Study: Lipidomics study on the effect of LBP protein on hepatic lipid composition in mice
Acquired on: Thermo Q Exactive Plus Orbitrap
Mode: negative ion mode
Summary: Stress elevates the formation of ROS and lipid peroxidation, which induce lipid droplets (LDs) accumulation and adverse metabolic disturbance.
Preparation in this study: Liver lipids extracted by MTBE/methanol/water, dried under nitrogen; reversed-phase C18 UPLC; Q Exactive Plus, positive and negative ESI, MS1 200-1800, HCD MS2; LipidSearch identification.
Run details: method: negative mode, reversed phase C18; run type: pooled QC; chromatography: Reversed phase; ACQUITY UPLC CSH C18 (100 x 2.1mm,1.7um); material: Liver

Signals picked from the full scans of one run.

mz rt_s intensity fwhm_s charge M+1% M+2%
461.343 356 8.5e4 14 - - -
454.203 358 4.2e5 10 1 31 -
718.485 358 3.6e5 7 1 50 -
496.213 358 3.1e5 7 1 40 -
572.436 358 2.8e5 11 1 35 -
407.211 358 2.3e5 8 - - -
294.179 358 2.1e5 25 - - -
487.160 358 2.0e5 5 - - -
425.200 358 1.9e5 8 - - -
301.224 358 1.7e5 13 - - -
702.490 358 1.6e5 5 - - -
484.161 358 1.5e5 5 - - -
485.160 358 1.0e5 7 - - -
438.208 358 9.4e4 7 - - -
997.527 358 8.4e4 5 - - -
486.161 358 8.4e4 5 - - -
609.401 358 8.3e4 16 - - -
548.378 358 7.9e4 11 - - -
885.491 359 1.3e6 8 1 48 13
953.481 359 5.3e5 8 1 51 12
204.376 359 4.4e5 7 2 15 -
1075.583 359 2.8e5 7 1 59 26
1021.466 359 2.7e5 8 1 70 -
770.499 359 2.2e5 8 1 59 -
204.627 359 2.1e5 7 - - -
816.539 359 1.8e5 12 - - -
204.382 359 1.8e5 7 2 23 -
1636.009 359 1.3e5 6 1 138 -
301.217 359 1.2e5 18 - - -
917.426 359 1.1e5 8 1 42 -
1000.618 359 1.1e5 7 1 79 -
947.461 359 1.0e5 10 1 54 -
204.633 359 9.9e4 6 - - -
1029.593 359 9.3e4 11 1 65 -
1016.452 359 8.4e4 7 - - -
1083.436 359 7.7e4 10 1 59 -
590.446 360 3.4e5 7 - - -
754.504 360 1.3e5 14 - - -
1089.453 360 1.1e5 8 1 51 -
875.461 360 8.9e4 11 - - -
485.257 360 8.7e4 6 - - -
579.389 360 7.5e4 14 - - -
483.351 362 7.5e4 10 - - -
619.310 365 5.7e5 7 1 47 18
459.327 365 3.2e5 10 1 34 -
672.449 365 1.5e5 6 1 30 -
522.323 365 9.0e4 7 - - -
730.504 365 7.6e4 6 1 43 -
573.320 366 2.0e5 8 1 32 -
498.416 366 1.0e5 7 - - -
403.158 366 9.1e4 70 - - -
765.427 366 8.4e4 8 1 51 -
790.567 367 6.5e5 8 1 61 17
651.448 367 1.6e5 13 - - -
1126.373 367 8.7e4 59 - - -
832.539 369 6.1e5 7 1 48 21
900.526 369 1.6e5 8 - - -
743.487 370 4.5e5 12 1 46 15
607.422 370 2.1e5 10 1 30 -
597.393 370 1.1e5 8 1 39 -
776.499 372 1.9e5 7 1 42 -
355.158 373 1.8e5 51 - - -
379.158 373 1.8e5 72 1 31 -
435.221 373 1.3e5 8 1 35 -
347.259 374 7.4e5 7 1 21 -
882.551 374 1.5e5 12 - - -
610.446 374 1.2e5 10 1 32 -
638.442 374 1.2e5 8 1 39 -
861.491 376 3.7e5 7 1 45 15
929.477 376 1.3e5 10 1 59 -
619.422 376 8.9e4 10 - - -
997.467 376 7.7e4 8 1 59 -
905.594 377 1.9e5 7 1 59 22
1019.572 377 1.2e5 6 1 63 -
895.565 377 1.1e5 8 1 72 59
843.519 378 9.3e5 15 1 59 18
723.499 378 1.9e5 7 1 57 -
935.506 378 1.5e5 8 1 65 19
840.540 378 1.5e5 7 1 41 -
662.465 378 1.3e5 8 1 31 -
731.398 378 7.6e4 6 - - -
866.556 380 5.5e5 12 1 42 23
762.508 380 8.6e4 11 1 56 -
609.522 380 7.9e4 6 - - -
819.519 381 1.2e6 8 1 59 19
843.560 381 2.0e5 14 - - -
520.377 381 1.2e5 10 1 36 -
426.172 381 1.0e5 57 1 29 -
616.462 383 6.1e5 8 1 41 -
767.487 383 2.5e5 8 1 47 -
858.552 383 1.6e5 11 1 43 -
397.205 383 1.0e5 11 1 33 -
538.411 383 7.5e4 6 - - -
459.327 384 1.1e6 7 1 31 6
493.372 384 7.2e5 13 1 32 -
505.332 384 4.1e5 8 1 34 -
746.498 384 3.4e5 8 1 53 -
495.304 384 7.7e4 7 - - -
837.490 385 5.5e5 7 1 40 15
779.507 385 3.9e5 20 - - -
